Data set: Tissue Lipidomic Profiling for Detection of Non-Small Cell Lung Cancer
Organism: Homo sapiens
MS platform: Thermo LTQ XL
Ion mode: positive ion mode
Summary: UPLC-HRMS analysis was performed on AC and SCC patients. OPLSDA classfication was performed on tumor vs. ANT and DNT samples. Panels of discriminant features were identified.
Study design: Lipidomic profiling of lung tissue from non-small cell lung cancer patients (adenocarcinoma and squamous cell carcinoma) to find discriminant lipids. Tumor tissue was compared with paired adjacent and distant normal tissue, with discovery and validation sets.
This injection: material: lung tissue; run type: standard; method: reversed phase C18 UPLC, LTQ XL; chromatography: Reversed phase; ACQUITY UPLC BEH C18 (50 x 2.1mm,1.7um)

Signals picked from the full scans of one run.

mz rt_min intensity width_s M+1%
118.0852 11.67 5.1e4 17 -
88.0746 11.67 3.4e4 31 -
64.0149 11.71 1.8e5 14 -
61.0639 11.71 6.8e4 14 -
102.0904 11.79 2.7e5 7 -
79.0203 11.79 1.4e5 14 -
138.0541 11.83 1.4e5 17 -
103.1107 11.83 8.2e4 31 -
61.0639 11.83 6.2e4 12 -
90.0902 11.83 2.1e4 27 -
102.1268 11.87 3.4e5 10 -
120.0433 11.95 1.6e4 82 -
64.0149 11.99 1.9e5 63 -
61.0639 11.99 6.1e4 12 -
102.1267 12.03 3.8e5 14 -
138.0540 12.03 1.4e5 19 -
84.0798 12.11 4.4e5 14 -
102.1267 12.15 3.9e5 17 -
121.1214 12.15 3.3e5 41 -
102.0904 12.15 2.7e5 27 -
138.0541 12.15 1.4e5 14 -
79.0203 12.19 1.3e5 31 -
103.1107 12.19 7.5e4 10 -
84.0798 12.27 4.3e5 10 -
102.0904 12.27 2.7e5 19 -
60.0435 12.27 2.4e4 68 -
121.1214 12.35 3.4e5 10 -
103.1107 12.35 8.2e4 17 -
90.0903 12.35 2.2e4 109 -
195.1219 12.39 3.1e4 17 -
84.0798 12.43 4.4e5 12 -
84.0798 12.47 4.3e5 10 -
103.1107 12.47 7.6e4 22 -
61.0639 12.47 6.8e4 41 -
102.1268 12.51 3.6e5 12 -
118.0852 12.51 5.1e4 48 -
100.1110 12.55 3.2e4 248 -
102.1267 12.59 3.8e5 19 -
121.1214 12.59 3.3e5 27 -
102.0904 12.67 2.7e5 27 -
64.0149 12.75 1.7e5 12 -
79.0203 12.75 1.4e5 29 -
90.9756 12.75 2.4e4 121 -
61.0639 12.79 7.3e4 36 -
84.0798 12.83 4.4e5 29 -
64.0149 12.83 1.8e5 27 -
103.1107 12.83 8.6e4 14 -
102.1268 12.87 3.8e5 7 -
195.1215 12.87 3.2e4 70 5
102.0904 12.91 2.6e5 10 -
102.1267 12.95 3.7e5 22 -
102.0904 12.95 2.5e5 10 -
64.0149 12.95 1.7e5 10 -
79.0203 12.95 1.3e5 7 -
84.0798 12.99 4.4e5 14 -
121.1214 12.99 3.4e5 17 -
79.0203 13.12 1.3e5 19 -
84.0798 13.16 4.4e5 7 -
121.1214 13.16 3.3e5 10 -
84.0798 13.24 4.4e5 24 -
102.1268 13.28 3.7e5 12 -
84.0798 13.32 4.5e5 10 -
102.0904 13.32 2.8e5 27 -
64.0149 13.32 1.9e5 51 -
59.0595 13.32 8.3e4 19 -
60.0435 13.32 2.4e4 10 -
102.1267 13.36 3.8e5 19 -
79.0203 13.44 1.2e5 12 -
138.0541 13.48 1.4e5 51 -
102.0904 13.52 2.8e5 14 -
84.0798 13.60 4.4e5 17 -
102.0905 13.60 2.6e5 10 -
103.1107 13.60 7.6e4 10 -
195.1214 13.60 2.7e4 79 -
151.0953 13.60 2.4e4 12 -
61.0639 13.64 7.5e4 39 -
79.0203 13.68 1.3e5 7 -
121.1214 13.76 3.7e5 34 -
102.0904 13.76 2.8e5 12 -
64.0149 13.80 1.7e5 7 -
151.0954 13.84 1.8e4 12 -
102.0905 13.88 2.8e5 12 -
64.0149 13.88 1.7e5 10 -
103.1107 13.88 1.0e5 22 -
121.1215 13.92 4.0e5 10 -
79.0203 13.92 1.3e5 10 -
132.1010 13.92 8.1e4 19 -
84.0798 14.00 5.1e5 10 -
121.1214 14.00 4.7e5 10 -
79.0203 14.00 1.4e5 12 -
102.1267 14.04 3.9e5 38 -
102.0904 14.04 3.3e5 14 -
64.0149 14.04 1.9e5 12 -
385.3491 14.04 1.6e5 19 2
586.5368 14.04 1.2e5 12 18
614.5667 14.04 4.6e4 12 32
591.4906 14.04 3.3e4 12 28
151.0953 14.04 2.1e4 33 -
59.0595 14.08 9.3e4 29 -
64.0149 14.12 1.8e5 9 -
